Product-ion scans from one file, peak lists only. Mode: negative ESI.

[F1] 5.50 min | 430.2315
#Peak m/z	Int.
429.2282	100.0
430.2315	27.6

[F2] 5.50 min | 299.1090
#Peak m/z	Int.
299.1090	100.0

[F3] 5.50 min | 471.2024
#Peak m/z	Int.
425.1970	100.0

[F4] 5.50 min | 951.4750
#Peak m/z	Int.
202.0788	4.3
311.2019	5.7
353.2125	4.4
355.1912	10.5
397.2021	96.3
398.2053	5.7
429.2283	100.0
430.2316	6.5
477.2493	5.3

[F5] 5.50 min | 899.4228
#Peak m/z	Int.
202.0788	8.3
311.2021	4.8
353.2117	4.2
355.1913	9.0
397.2019	84.2
398.2053	5.2
425.1970	7.6
429.2282	100.0
430.2319	7.1

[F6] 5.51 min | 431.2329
#Peak m/z	Int.
429.2281	100.0
431.2327	4.5

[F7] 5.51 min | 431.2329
#Peak m/z	Int.
85.0295	13.2
202.0788	25.2
203.1441	13.3
204.1472	12.5
333.1638	12.8
399.2092	85.9
431.2337	100.0

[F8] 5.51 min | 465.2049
#Peak m/z	Int.
465.2049	100.0

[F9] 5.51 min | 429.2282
#Peak m/z	Int.
429.2282	100.0

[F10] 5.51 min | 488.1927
#Peak m/z	Int.
61.9884	100.0
202.0788	7.7

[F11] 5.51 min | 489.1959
#Peak m/z	Int.
61.9884	100.0
202.0788	8.0

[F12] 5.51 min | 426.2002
#Peak m/z	Int.
425.1968	100.0
426.2003	27.8

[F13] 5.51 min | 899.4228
#Peak m/z	Int.
202.0788	5.6
311.2023	6.2
353.2120	6.0
355.1914	10.8
397.2021	100.0
398.2050	6.9
425.1968	6.2
429.2283	99.6
430.2315	7.0

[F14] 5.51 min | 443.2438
#Peak m/z	Int.
443.2437	100.0

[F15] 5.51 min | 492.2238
#Peak m/z	Int.
61.9884	100.0
202.0788	13.1

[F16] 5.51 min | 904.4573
#Peak m/z	Int.
903.4537	100.0
904.4572	56.5

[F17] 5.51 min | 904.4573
#Peak m/z	Int.
202.0788	26.2
311.2018	25.1
312.2051	19.1
355.1911	17.2
356.1951	13.3
397.2018	100.0
398.2052	89.7
429.2280	57.1
430.2312	55.4

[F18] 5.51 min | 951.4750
#Peak m/z	Int.
899.4228	100.0
900.4261	57.5
901.4300	19.7
902.4357	4.9
951.4751	50.9

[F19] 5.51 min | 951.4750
#Peak m/z	Int.
202.0788	3.4
311.2018	4.5
353.2126	4.2
355.1909	8.9
397.2017	82.3
398.2048	4.9
429.2279	100.0
430.2312	6.8
477.2489	5.0

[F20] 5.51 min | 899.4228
#Peak m/z	Int.
429.2282	100.0
430.2314	30.8
431.2339	5.4
899.4228	33.8

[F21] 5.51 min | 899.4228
#Peak m/z	Int.
202.0788	4.5
311.2016	5.6
353.2125	4.9
355.1910	11.1
397.2018	100.0
398.2050	6.5
425.1968	6.1
429.2280	94.3
430.2313	6.5

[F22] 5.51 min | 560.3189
#Peak m/z	Int.
560.3189	100.0

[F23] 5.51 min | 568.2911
#Peak m/z	Int.
568.2910	100.0

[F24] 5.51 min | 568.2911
#Peak m/z	Int.
96.9601	100.0
202.0788	3.2
568.2980	7.6

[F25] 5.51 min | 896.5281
#Peak m/z	Int.
896.5285	100.0

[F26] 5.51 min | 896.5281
#Peak m/z	Int.
130.0875	12.9
425.1968	24.3
470.3236	100.0

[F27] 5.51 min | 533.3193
#Peak m/z	Int.
470.3235	100.0
471.3268	28.3
472.3294	4.6
506.3003	12.2
507.3035	3.5
508.2969	3.9
533.3193	70.4

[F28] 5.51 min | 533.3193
#Peak m/z	Int.
61.9884	10.4
130.0874	12.0
343.2137	16.6
344.1978	11.1
361.2243	16.3
470.3235	100.0

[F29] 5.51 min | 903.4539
#Peak m/z	Int.
202.0788	7.9
311.2024	4.1
353.2124	3.8
355.1909	8.2
397.2021	78.4
398.2051	4.8
429.2283	100.0
430.2311	6.2

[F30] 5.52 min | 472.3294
#Peak m/z	Int.
470.3235	100.0
472.3294	4.6

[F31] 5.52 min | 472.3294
#Peak m/z	Int.
58.0300	1.6
130.0875	8.9
131.0911	4.6
132.0926	1.5
202.0788	6.9
242.1877	2.8
243.1908	3.4
244.1931	2.3
329.1900	2.0
330.1943	2.6
343.2062	1.9
344.2087	2.7
398.2059	3.5
425.1970	2.9
426.2007	57.0
427.2085	8.4
454.3179	1.6
472.3298	100.0

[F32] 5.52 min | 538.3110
#Peak m/z	Int.
538.3109	100.0

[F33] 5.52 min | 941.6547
#Peak m/z	Int.
941.6547	100.0

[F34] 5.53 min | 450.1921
#Peak m/z	Int.
450.1921	100.0

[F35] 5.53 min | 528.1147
#Peak m/z	Int.
528.1146	100.0

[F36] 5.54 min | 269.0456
#Peak m/z	Int.
269.0456	100.0

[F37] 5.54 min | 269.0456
#Peak m/z	Int.
202.0788	6.3
269.0457	100.0

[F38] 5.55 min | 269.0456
#Peak m/z	Int.
225.0555	2.5
269.0454	100.0

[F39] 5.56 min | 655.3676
#Peak m/z	Int.
202.0788	12.4
592.3716	14.5
655.3672	100.0

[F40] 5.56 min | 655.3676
#Peak m/z	Int.
654.9986	25.6
655.3680	100.0

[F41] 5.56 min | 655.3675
#Peak m/z	Int.
202.0788	70.3
592.3719	100.0

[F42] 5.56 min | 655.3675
#Peak m/z	Int.
202.0788	17.2
592.3723	13.8
655.3680	100.0

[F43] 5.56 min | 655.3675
#Peak m/z	Int.
202.0788	8.6
592.3715	15.0
655.3672	100.0

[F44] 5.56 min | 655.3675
#Peak m/z	Int.
202.0788	97.5
592.3717	100.0

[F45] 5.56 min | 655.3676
#Peak m/z	Int.
72.8195	4.9
202.0788	8.1
592.3715	14.5
655.3671	100.0

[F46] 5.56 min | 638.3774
#Peak m/z	Int.
638.3774	100.0

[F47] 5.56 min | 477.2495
#Peak m/z	Int.
202.0788	69.8
477.2486	100.0

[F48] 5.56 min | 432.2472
#Peak m/z	Int.
431.2439	100.0
432.2471	27.0

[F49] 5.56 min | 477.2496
#Peak m/z	Int.
477.2495	100.0

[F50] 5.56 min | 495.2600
#Peak m/z	Int.
495.2600	100.0

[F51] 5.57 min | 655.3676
#Peak m/z	Int.
655.3676	100.0

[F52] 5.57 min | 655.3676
#Peak m/z	Int.
202.0788	7.7
592.3729	14.0
655.3674	100.0

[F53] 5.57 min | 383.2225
#Peak m/z	Int.
383.2225	100.0

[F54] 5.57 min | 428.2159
#Peak m/z	Int.
427.2126	100.0
428.2159	28.8

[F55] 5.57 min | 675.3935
#Peak m/z	Int.
293.1759	12.4
675.3939	100.0

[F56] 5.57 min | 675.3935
#Peak m/z	Int.
75.0447	5.1
202.0788	8.1
359.1762	3.0
470.2612	3.2
484.2791	5.4
612.3557	8.2
675.3951	100.0

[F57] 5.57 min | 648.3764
#Peak m/z	Int.
648.3759	100.0

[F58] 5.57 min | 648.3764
#Peak m/z	Int.
359.1758	20.1
470.2615	25.3
484.2782	54.6
612.3600	28.9
648.3764	100.0

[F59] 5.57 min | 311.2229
#Peak m/z	Int.
311.2229	100.0

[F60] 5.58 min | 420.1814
#Peak m/z	Int.
420.1815	100.0
